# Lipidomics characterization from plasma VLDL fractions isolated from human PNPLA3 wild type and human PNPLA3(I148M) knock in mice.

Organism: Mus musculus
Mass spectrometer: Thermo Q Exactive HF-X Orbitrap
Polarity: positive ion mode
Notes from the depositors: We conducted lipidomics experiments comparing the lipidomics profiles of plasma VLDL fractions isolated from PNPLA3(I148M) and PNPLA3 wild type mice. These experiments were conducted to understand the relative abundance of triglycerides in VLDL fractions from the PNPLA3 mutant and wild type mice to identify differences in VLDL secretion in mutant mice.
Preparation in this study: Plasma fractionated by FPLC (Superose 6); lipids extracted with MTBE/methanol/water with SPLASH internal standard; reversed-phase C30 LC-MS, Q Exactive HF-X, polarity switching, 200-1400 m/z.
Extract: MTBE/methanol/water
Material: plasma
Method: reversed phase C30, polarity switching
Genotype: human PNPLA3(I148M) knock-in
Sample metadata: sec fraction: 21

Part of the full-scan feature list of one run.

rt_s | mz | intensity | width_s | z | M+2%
738 | 225.0958 | 2.6e6 | 14 | 1 | -
739 | 267.1063 | 5.1e6 | 13 | 1 | -
739 | 253.0907 | 4.9e6 | 14 | 1 | 8
739 | 760.6294 | 3.9e6 | 7 | 1 | 15
740 | 738.6476 | 1.1e8 | 9 | 1 | 12
740 | 737.6414 | 5.2e6 | 8 | - | -
740 | 211.1164 | 1.1e6 | 14 | - | -
741 | 369.3515 | 5.5e6 | 6 | 1 | -
743 | 759.5880 | 2.8e7 | 7 | 1 | 13
743 | 570.5475 | 1.9e7 | 7 | 1 | 9
743 | 742.5613 | 5.6e6 | 7 | 1 | 11
743 | 729.6622 | 2.4e6 | 18 | 1 | 12
743 | 764.5438 | 2.3e6 | 7 | 1 | 11
743 | 758.5821 | 1.9e6 | 6 | - | -
743 | 569.5410 | 1.3e6 | 6 | - | -
743 | 830.6248 | 1.2e6 | 6 | 1 | 16
743 | 770.6905 | 7.1e5 | 24 | - | -
744 | 789.6831 | 1.1e6 | 15 | 1 | 17
744 | 745.6566 | 1.1e6 | 10 | 1 | -
745 | 732.5536 | 8.2e5 | 16 | 1 | -
750 | 764.5210 | 8.2e5 | 7 | 1 | 18
756 | 782.5702 | 3.8e7 | 10 | 1 | 14
756 | 804.5520 | 8.6e5 | 10 | 1 | -
761 | 808.5856 | 5.4e6 | 11 | 1 | 14
771 | 758.5703 | 7.6e7 | 10 | 1 | 13
771 | 780.5519 | 2.1e6 | 9 | 1 | -
772 | 747.5234 | 9.6e5 | 30 | - | -
775 | 522.5977 | 6.4e6 | 7 | 1 | 8
775 | 784.5855 | 6.1e6 | 12 | 1 | 14
778 | 663.4543 | 8.9e6 | 21 | 1 | -
778 | 686.4396 | 1.4e6 | 20 | - | -
778 | 723.5126 | 1.4e6 | 23 | - | -
778 | 748.5228 | 7.9e5 | 23 | - | -
778 | 707.4915 | 7.9e5 | 31 | - | -
778 | 801.4958 | 6.2e5 | 20 | 1 | -
779 | 751.5183 | 3.7e6 | 27 | 1 | -
779 | 680.4809 | 6.8e6 | 22 | 1 | 12
780 | 685.4360 | 2.8e6 | 22 | - | -
780 | 665.4609 | 1.1e6 | 22 | 1 | -
780 | 726.4631 | 8.1e5 | 22 | - | -
781 | 724.5164 | 7.1e5 | 23 | 1 | -
790 | 725.6082 | 1.2e6 | 20 | - | -
791 | 745.6573 | 1.1e6 | 12 | - | -
791 | 774.5903 | 6.7e5 | 10 | - | -
792 | 753.6139 | 2.8e8 | 10 | 1 | 11
792 | 775.5953 | 1.2e7 | 9 | 1 | 9
792 | 789.6832 | 1.2e6 | 11 | - | -
792 | 764.6023 | 1.1e6 | 8 | 2 | -
792 | 776.0982 | 7.1e5 | 8 | - | -
793 | 752.6081 | 1.7e7 | 10 | - | -
793 | 843.5836 | 5.7e5 | 9 | 1 | -
794 | 753.5332 | 2.0e6 | 11 | 1 | -
794 | 751.5994 | 6.3e5 | 10 | - | -
794 | 790.6876 | 7.9e5 | 10 | - | -
794 | 774.6896 | 7.7e5 | 12 | - | -
795 | 746.6615 | 5.6e5 | 11 | - | -
796 | 729.6607 | 7.6e5 | 13 | - | -
797 | 723.6017 | 8.1e6 | 20 | 1 | -
797 | 784.5855 | 5.5e6 | 11 | 1 | -
812 | 711.5668 | 3.7e6 | 8 | 1 | 11
812 | 796.5854 | 5.6e5 | 11 | - | -
820 | 684.2036 | 2.0e6 | 8 | 1 | 49
825 | 772.5857 | 7.9e5 | 12 | 1 | -
831 | 713.6560 | 1.3e6 | 15 | 1 | -
831 | 735.6378 | 1.1e6 | 14 | 1 | 13
840 | 834.6015 | 7.1e6 | 11 | 1 | 18
842 | 731.6070 | 5.4e5 | 11 | 1 | -
843 | 734.5700 | 2.8e6 | 11 | 1 | 11
847 | 782.5682 | 6.1e5 | 13 | - | -
848 | 760.5859 | 2.2e7 | 12 | 1 | 13
857 | 634.5410 | 5.4e5 | 6 | 1 | -
864 | 810.6015 | 2.1e7 | 11 | 1 | 14
870 | 1005.8575 | 1.4e7 | 11 | 1 | 25
870 | 1043.9399 | 7.4e5 | 8 | 1 | 16
870 | 1021.8316 | 6.8e5 | 10 | 1 | 38
871 | 983.8759 | 2.7e7 | 9 | 1 | 38
871 | 1071.9394 | 2.1e6 | 8 | 1 | 30
871 | 1000.9022 | 2.0e6 | 8 | 1 | 26
871 | 1027.9135 | 9.4e5 | 8 | 1 | -
871 | 1042.9279 | 6.6e5 | 11 | - | -
872 | 550.6288 | 7.3e6 | 7 | 1 | 10
873 | 963.9070 | 6.0e6 | 9 | 1 | 23
873 | 227.0703 | 7.4e5 | 449 | - | -
873 | 1003.8418 | 5.4e5 | 12 | 1 | -
877 | 786.6016 | 2.9e7 | 11 | 1 | 13
877 | 808.5836 | 6.8e5 | 11 | 1 | -
881 | 768.5547 | 7.0e5 | 8 | 1 | -
901 | 758.2223 | 2.1e6 | 7 | 1 | 61
904 | 812.6168 | 2.3e6 | 11 | 1 | 14
931 | 800.6173 | 5.7e5 | 12 | 1 | -
936 | 636.5567 | 7.1e5 | 6 | 1 | -
941 | 785.6535 | 5.5e5 | 11 | 1 | -
949 | 663.5803 | 5.7e5 | 11 | 1 | -
952 | 788.6169 | 2.8e6 | 13 | 1 | -
954 | 811.6694 | 1.0e6 | 11 | 1 | -
957 | 605.5842 | 1.7e6 | 6 | 1 | 11
957 | 610.5403 | 1.3e6 | 6 | 1 | -
970 | 832.2414 | 1.9e6 | 6 | 1 | 61
972 | 565.5671 | 7.2e5 | 8 | 1 | -
988 | 225.1710 | 4.3e6 | 496 | - | -
1019 | 906.2601 | 1.5e6 | 6 | 1 | 84
1022 | 813.6851 | 4.6e6 | 11 | 1 | 15
1026 | 552.4780 | 5.5e5 | 12 | 1 | -
1027 | 691.6118 | 3.1e6 | 7 | 1 | 13
1027 | 649.6611 | 9.6e5 | 7 | 1 | -
1027 | 757.6936 | 8.8e5 | 7 | 1 | -
1028 | 686.6569 | 2.9e6 | 7 | 1 | 9
1028 | 669.6298 | 2.0e6 | 7 | 1 | -
1028 | 671.6422 | 9.1e5 | 7 | 1 | -
1029 | 369.3516 | 1.0e6 | 10 | 1 | -
1030 | 563.4438 | 6.1e5 | 11 | 1 | -
1035 | 787.6693 | 2.2e6 | 11 | 1 | -
1057 | 980.2792 | 1.3e6 | 6 | 1 | 81
1060 | 939.8497 | 8.9e5 | 6 | 1 | 42
1060 | 961.8318 | 8.0e5 | 8 | 1 | 23
1069 | 246.1014 | 6.8e5 | 456 | - | -
1070 | 801.6849 | 5.3e5 | 11 | 1 | -
1077 | 967.8811 | 3.3e6 | 6 | 1 | 55
1077 | 989.8628 | 3.2e6 | 7 | 1 | 24
1077 | 209.1762 | 1.4e6 | 808 | - | -
1077 | 947.9124 | 1.1e6 | 6 | 1 | 26
1089 | 1054.2981 | 1.1e6 | 6 | 1 | 105
1101 | 815.7002 | 1.0e6 | 11 | 1 | 18
1108 | 989.8626 | 5.5e6 | 8 | 1 | 26
1109 | 967.8808 | 5.7e6 | 7 | 1 | 47
1109 | 984.9062 | 1.0e6 | 5 | 1 | 27
1109 | 1055.9453 | 7.3e5 | 7 | 1 | -
1110 | 947.9119 | 1.3e6 | 8 | 1 | 29
1115 | 1130.3167 | 1.2e6 | 5 | 1 | 31
1115 | 1128.3170 | 1.0e6 | 5 | 1 | -
1149 | 940.7400 | 7.1e5 | 6 | 1 | 29
1158 | 327.2504 | 2.2e6 | 470 | - | -
1163 | 966.7554 | 1.8e6 | 6 | 1 | 26
1170 | 355.2817 | 8.7e5 | 379 | - | -
1175 | 942.7555 | 3.9e6 | 6 | 1 | 23
1175 | 947.7110 | 1.0e6 | 6 | 1 | 28
1177 | 992.7711 | 2.7e6 | 5 | 1 | 32
1177 | 997.7267 | 6.2e5 | 5 | 1 | -
1185 | 679.5756 | 6.6e5 | 217 | 1 | -
1188 | 968.7711 | 6.4e6 | 6 | 1 | 26
1188 | 973.7264 | 1.3e6 | 6 | 1 | 25
1188 | 1039.8084 | 5.7e5 | 5 | 1 | 27
1194 | 868.7396 | 1.9e6 | 9 | 1 | 19
1194 | 842.7238 | 6.7e5 | 20 | - | -
1194 | 873.6946 | 5.4e5 | 10 | 1 | -
1194 | 918.7554 | 4.2e6 | 8 | 1 | 24
1194 | 892.7399 | 1.3e6 | 8 | 1 | -
1194 | 923.7110 | 1.0e6 | 8 | 1 | 36
1196 | 285.1308 | 7.6e5 | 258 | - | -
1196 | 942.7548 | 7.0e5 | 7 | 1 | -
1199 | 894.7552 | 4.2e6 | 6 | 1 | -
1201 | 944.7712 | 1.5e7 | 5 | 1 | 24
1201 | 949.7262 | 3.1e6 | 6 | 1 | 23
1201 | 1015.8088 | 1.3e6 | 5 | 1 | 22
1206 | 899.7109 | 9.9e5 | 7 | 1 | -
1207 | 994.7864 | 2.0e6 | 6 | 1 | 32
1207 | 873.6951 | 6.3e5 | 7 | 1 | -
1208 | 868.7398 | 2.3e6 | 7 | 1 | -
1208 | 842.7242 | 7.0e5 | 7 | 1 | -
1208 | 918.7556 | 1.7e6 | 7 | 1 | -
1209 | 968.7714 | 2.5e6 | 5 | 1 | -
1213 | 818.7241 | 1.4e6 | 10 | 1 | 19
1213 | 906.7559 | 5.6e5 | 6 | 1 | -
1214 | 792.7085 | 8.8e5 | 6 | 1 | -
1217 | 844.7396 | 4.4e6 | 14 | 1 | 22
1217 | 875.7109 | 3.5e6 | 7 | 1 | 18
1217 | 849.6950 | 1.0e6 | 17 | 1 | 19
1218 | 870.7555 | 1.5e7 | 8 | 1 | 20
1218 | 970.7867 | 6.9e6 | 6 | 1 | 24
1218 | 941.7924 | 1.3e6 | 8 | 1 | 22
1218 | 975.7426 | 9.6e5 | 7 | 1 | 28
1219 | 899.7108 | 1.7e6 | 10 | 1 | -
1220 | 894.7553 | 9.0e6 | 12 | 1 | -
1220 | 965.7923 | 8.6e5 | 7 | 1 | -
1221 | 944.7708 | 4.3e6 | 5 | 1 | -
1221 | 949.7267 | 5.8e5 | 6 | 1 | -
1222 | 896.7704 | 2.6e7 | 10 | 1 | 19
1222 | 901.7256 | 4.5e6 | 9 | 1 | 20
1222 | 967.8074 | 2.4e6 | 10 | 1 | 27
1227 | 868.7397 | 9.7e5 | 7 | 1 | -
1229 | 946.7864 | 3.4e7 | 6 | 1 | 24
1229 | 951.7418 | 3.9e6 | 6 | 1 | 22
1229 | 1017.8242 | 2.4e6 | 6 | 1 | 30
1229 | 832.7393 | 7.0e5 | 8 | 1 | -
1230 | 920.7709 | 5.9e7 | 6 | 1 | 26
1230 | 870.7551 | 2.1e7 | 7 | 1 | 20
1230 | 991.8082 | 4.9e6 | 6 | 1 | 28
1230 | 941.7916 | 1.7e6 | 7 | 1 | 28
1230 | 968.9154 | 6.2e5 | 7 | 1 | -
1230 | 908.7710 | 6.2e5 | 10 | - | -
1230 | 408.3684 | 6.0e5 | 540 | - | -
1231 | 925.7259 | 6.8e6 | 6 | 1 | -
1231 | 875.7108 | 2.4e6 | 9 | 1 | -
1231 | 941.7024 | 6.9e5 | 6 | 1 | 36
1231 | 230.1872 | 5.7e5 | 6 | - | -
1232 | 973.8026 | 1.2e6 | 10 | - | -
1235 | 858.7553 | 2.1e6 | 7 | 1 | 24
1235 | 884.7709 | 1.4e6 | 7 | 1 | 25
1235 | 863.7105 | 5.5e5 | 5 | 1 | -
1237 | 844.7394 | 1.2e6 | 7 | 1 | -
1237 | 371.2768 | 8.4e5 | 311 | 1 | -
1240 | 922.7867 | 2.8e7 | 8 | 1 | 23
1240 | 927.7418 | 3.6e6 | 8 | 1 | 26
1240 | 993.8242 | 2.2e6 | 7 | 1 | 24
1241 | 901.7262 | 5.0e6 | 6 | 1 | -
1241 | 967.8082 | 3.3e6 | 5 | 1 | -
1241 | 908.7709 | 1.0e6 | 6 | 1 | -
1241 | 917.7004 | 6.0e5 | 5 | 1 | -
1242 | 896.7711 | 4.2e7 | 7 | 1 | -
1242 | 794.7229 | 1.1e6 | 7 | 1 | -
1242 | 751.5178 | 6.1e5 | 63 | - | -
1243 | 882.7551 | 6.4e5 | 6 | 1 | -
1246 | 846.7553 | 4.3e7 | 7 | 1 | 19
1246 | 851.7105 | 4.8e6 | 6 | 1 | 18
1246 | 917.7921 | 3.4e6 | 6 | 1 | 22
1246 | 867.6847 | 5.9e5 | 5 | - | -
1247 | 934.7862 | 8.2e5 | 6 | - | -
1247 | 825.6950 | 6.4e5 | 12 | 1 | -
1248 | 820.7393 | 6.2e6 | 8 | 1 | 18
1249 | 903.7415 | 7.6e6 | 7 | 1 | 23
1249 | 919.7158 | 8.4e5 | 7 | 1 | -
1249 | 224.6983 | 8.1e5 | 6 | - | -
1249 | 790.6866 | 7.8e5 | 156 | - | -
1249 | 224.9421 | 7.3e5 | 5 | - | -
1249 | 954.8142 | 5.4e5 | 6 | - | -
1250 | 898.7864 | 1.2e8 | 6 | 1 | 21
1250 | 969.8236 | 8.5e6 | 6 | 1 | 23
1250 | 224.6913 | 1.1e6 | 5 | - | -
1250 | 935.7905 | 5.8e5 | 5 | - | -
1250 | 601.5191 | 5.6e5 | 6 | 1 | -
1250 | 955.8153 | 5.3e5 | 7 | 1 | 67
1251 | 682.6544 | 2.2e6 | 347 | - | -
1251 | 410.3478 | 2.0e6 | 455 | - | -
1251 | 599.5036 | 9.4e5 | 6 | 1 | -
1251 | 965.8283 | 9.4e5 | 5 | 1 | -
1251 | 927.8088 | 9.2e5 | 8 | - | -
1251 | 274.2738 | 7.2e5 | 15 | - | -
1251 | 872.7710 | 2.4e8 | 6 | 1 | 19
1251 | 943.8077 | 1.8e7 | 6 | 1 | 23
1251 | 877.7258 | 1.4e7 | 8 | 1 | 21
1251 | 218.1876 | 2.1e6 | 6 | 2 | -
1251 | 218.1944 | 1.8e6 | 5 | 2 | -
1251 | 915.8148 | 1.7e6 | 5 | 1 | -
1251 | 939.8113 | 1.6e6 | 7 | 1 | -
1251 | 218.4384 | 1.3e6 | 6 | - | -
1251 | 928.7983 | 1.2e6 | 6 | 1 | -
1251 | 575.5030 | 1.1e6 | 6 | 1 | -
1251 | 218.4452 | 1.1e6 | 5 | - | -
1251 | 1029.8824 | 9.2e5 | 6 | 1 | -
1251 | 246.1278 | 5.8e5 | 56 | - | -
1252 | 893.7001 | 1.6e6 | 7 | 1 | 27
1252 | 885.7736 | 5.6e5 | 8 | - | -
1255 | 948.8021 | 2.0e7 | 6 | 1 | -
1255 | 972.8009 | 2.4e6 | 5 | 1 | -
1255 | 953.7578 | 1.4e6 | 6 | 1 | -
1255 | 1019.8418 | 1.4e6 | 7 | 1 | 35
1256 | 700.6322 | 8.5e5 | 6 | - | -
1257 | 922.7868 | 6.3e7 | 6 | 1 | -
1257 | 993.8243 | 4.0e6 | 6 | 1 | -
1257 | 910.7872 | 9.7e5 | 13 | 1 | -
1257 | 230.6913 | 6.0e5 | 6 | - | -
1258 | 927.7419 | 4.9e6 | 6 | 1 | -
1258 | 943.7190 | 6.6e5 | 5 | 1 | -
1258 | 815.7827 | 6.1e5 | 5 | 1 | -
1258 | 808.7393 | 5.7e5 | 8 | 1 | -
1259 | 896.7712 | 1.4e7 | 5 | 1 | -
1259 | 974.8177 | 3.6e6 | 6 | 1 | 32
1259 | 217.1047 | 1.5e6 | 474 | - | -
1259 | 967.8085 | 8.5e5 | 6 | 1 | -
1260 | 886.7868 | 4.1e6 | 6 | 1 | 22
1260 | 901.7263 | 1.5e6 | 6 | 1 | -
1260 | 931.8085 | 5.8e5 | 6 | 1 | -
1260 | 891.7413 | 5.5e5 | 5 | 1 | -
1261 | 860.7711 | 7.3e6 | 6 | 1 | 22
1262 | 865.7266 | 1.1e6 | 6 | 1 | 20
1262 | 851.6785 | 7.6e5 | 8 | 1 | -
1264 | 954.7615 | 7.3e5 | 5 | 1 | -
1265 | 929.7577 | 2.5e6 | 7 | 1 | 20
1265 | 408.3085 | 1.0e6 | 17 | - | -
1266 | 924.8024 | 2.1e7 | 9 | 1 | -
1266 | 271.1515 | 2.2e6 | 474 | 1 | -
1266 | 995.8399 | 1.4e6 | 9 | 1 | 28
1266 | 250.1777 | 9.1e5 | 20 | - | -
1266 | 903.7422 | 3.5e6 | 5 | 1 | -
1266 | 969.8245 | 2.6e6 | 6 | 1 | -
1267 | 898.7869 | 3.4e7 | 7 | 1 | -
1268 | 950.8162 | 5.7e6 | 16 | 1 | 23
1268 | 877.7261 | 8.0e5 | 4 | - | -
1268 | 705.6389 | 5.4e5 | 191 | - | -
1269 | 872.7713 | 1.1e7 | 6 | 1 | -
1269 | 943.8082 | 8.5e5 | 4 | - | -
1270 | 900.8367 | 1.6e7 | 3 | - | -
1270 | 834.7540 | 1.4e7 | 7 | 1 | 17
1270 | 903.8487 | 6.5e5 | 3 | - | -
1271 | 829.7992 | 2.8e8 | 6 | 1 | 16
1271 | 207.4512 | 2.1e6 | 6 | 2 | -
1271 | 872.8412 | 2.0e6 | 6 | 1 | -
1271 | 856.8103 | 1.7e6 | 6 | 1 | -
1271 | 850.7288 | 1.4e6 | 6 | 1 | 28
1271 | 207.7020 | 1.3e6 | 6 | - | -
1271 | 833.7471 | 1.2e6 | 5 | - | -
1271 | 899.8327 | 1.1e6 | 4 | - | -
1271 | 986.9101 | 1.1e6 | 6 | 1 | -
1271 | 896.8417 | 1.0e6 | 6 | 1 | -
1271 | 884.8375 | 8.5e5 | 5 | - | -
1272 | 828.7931 | 1.9e7 | 6 | - | -
1272 | 570.5471 | 4.2e6 | 6 | 1 | -
1272 | 207.4449 | 2.6e6 | 6 | 2 | -
1272 | 882.8254 | 1.7e6 | 5 | 1 | -
1272 | 207.6957 | 1.4e6 | 6 | - | -
1272 | 885.8239 | 1.4e6 | 6 | 1 | -
1272 | 523.4719 | 1.3e6 | 5 | 1 | -
1272 | 871.8447 | 1.0e6 | 5 | - | -
1272 | 936.8017 | 9.5e5 | 5 | 1 | -
1272 | 718.6468 | 6.4e5 | 34 | - | -
1272 | 231.1089 | 3.9e6 | 487 | - | -
1272 | 224.8351 | 6.9e5 | 14 | - | -
1273 | 822.7551 | 1.0e7 | 6 | 1 | 18
1273 | 905.7572 | 5.5e6 | 5 | 1 | 21
1273 | 681.6511 | 4.5e6 | 348 | - | -
1273 | 225.1952 | 1.4e6 | 5 | - | -
1273 | 893.7921 | 8.6e5 | 3 | 1 | -
1273 | 225.4461 | 8.2e5 | 6 | - | -
1273 | 956.8310 | 6.8e5 | 3 | - | -
1273 | 921.7312 | 5.9e5 | 3 | - | -
1273 | 827.7861 | 5.8e5 | 6 | - | -
1273 | 493.4734 | 5.5e5 | 7 | - | -
1274 | 900.8014 | 1.5e8 | 6 | 1 | 21
1274 | 971.8391 | 1.0e7 | 5 | 1 | 28
1274 | 953.8277 | 1.1e6 | 7 | 1 | -
1274 | 225.2022 | 9.9e5 | 6 | - | -
1274 | 225.4528 | 7.8e5 | 6 | - | -
1274 | 700.6061 | 6.6e5 | 9 | - | -
1275 | 796.7404 | 1.4e6 | 5 | 1 | -
1275 | 968.8426 | 5.9e5 | 9 | - | -
1276 | 874.7868 | 4.1e8 | 6 | 1 | 20
1276 | 945.8236 | 2.9e7 | 6 | 1 | 22
1276 | 218.6983 | 3.1e6 | 6 | 2 | -
1276 | 917.8294 | 2.6e6 | 6 | 1 | -
1276 | 601.5185 | 2.1e6 | 6 | 1 | -
1276 | 218.9490 | 2.0e6 | 6 | - | -
1276 | 941.8295 | 2.0e6 | 6 | - | -
1276 | 930.8131 | 1.7e6 | 6 | 1 | 37
1276 | 577.5185 | 1.3e6 | 8 | 1 | -
1276 | 311.0452 | 1.1e6 | 361 | - | -
1276 | 666.6592 | 8.5e5 | 250 | - | -
1276 | 995.7960 | 6.7e5 | 5 | - | -
1276 | 229.1546 | 5.6e5 | 11 | - | -
1276 | 911.7896 | 5.5e5 | 5 | - | -
1277 | 879.7416 | 1.4e7 | 8 | 1 | 21
1277 | 218.6914 | 3.6e6 | 6 | 2 | -
1277 | 218.9422 | 2.3e6 | 6 | - | -
1277 | 942.8312 | 2.1e6 | 6 | 1 | 20
1277 | 875.6885 | 1.7e6 | 6 | - | -
1277 | 916.8340 | 1.3e6 | 7 | - | -
1277 | 424.3633 | 1.2e6 | 293 | - | -
1277 | 699.6040 | 1.1e6 | 50 | - | -
1277 | 227.1139 | 9.5e5 | 380 | - | -
1277 | 683.6572 | 6.3e5 | 21 | - | -
1277 | 910.7873 | 5.6e5 | 7 | - | -
1278 | 575.5036 | 1.9e6 | 7 | 1 | -
1278 | 895.7158 | 1.8e6 | 7 | 1 | 29
1278 | 1031.8986 | 1.0e6 | 7 | 1 | -
1278 | 915.8159 | 8.3e5 | 11 | - | -
1278 | 377.3260 | 7.4e5 | 317 | - | -
1278 | 367.3248 | 7.4e5 | 346 | - | -
1279 | 848.7710 | 8.0e7 | 5 | 1 | 18
1279 | 926.8170 | 1.7e7 | 7 | 1 | 29
1279 | 919.8069 | 5.6e6 | 5 | 1 | 27
1279 | 438.3791 | 1.9e6 | 681 | 1 | -
1279 | 349.2947 | 1.7e6 | 495 | - | -
1279 | 997.8546 | 1.4e6 | 5 | 1 | -
1279 | 773.6886 | 1.2e6 | 53 | - | -
1279 | 683.6086 | 8.3e5 | 17 | - | -
1279 | 212.1879 | 6.7e5 | 6 | - | -
1279 | 212.1943 | 6.2e5 | 7 | - | -
1279 | 891.8140 | 6.0e5 | 4 | - | -
1279 | 853.7264 | 4.4e6 | 7 | 1 | 20
1279 | 268.0143 | 6.4e5 | 493 | - | -
1279 | 932.7773 | 6.2e5 | 6 | - | -
1279 | 785.6715 | 5.6e5 | 7 | - | -
1281 | 912.8013 | 8.1e5 | 8 | 1 | -
1283 | 976.8339 | 1.6e6 | 7 | 1 | -
1285 | 723.6593 | 1.6e6 | 6 | 1 | -
1285 | 886.7869 | 6.9e5 | 5 | 1 | -
1286 | 862.7869 | 6.7e6 | 5 | 1 | 20
1286 | 867.7423 | 7.1e5 | 6 | 1 | -
1287 | 950.8181 | 5.5e6 | 7 | 1 | -
1287 | 955.7736 | 6.2e5 | 7 | 1 | -
1287 | 836.7710 | 3.0e6 | 6 | 1 | 21
1288 | 914.8180 | 1.4e6 | 7 | 1 | -
1290 | 888.8026 | 5.8e6 | 7 | 1 | 23
1290 | 924.8024 | 4.1e6 | 6 | 1 | -
1290 | 893.7579 | 7.7e5 | 6 | 1 | -
1291 | 810.7554 | 1.5e6 | 6 | 1 | 19
1292 | 679.5754 | 6.8e5 | 19 | 1 | -
1293 | 707.6068 | 3.0e6 | 19 | - | -
1294 | 942.8486 | 7.0e5 | 9 | - | -
1296 | 926.8179 | 1.5e7 | 6 | 1 | -
1296 | 907.7726 | 4.3e6 | 5 | 1 | 24
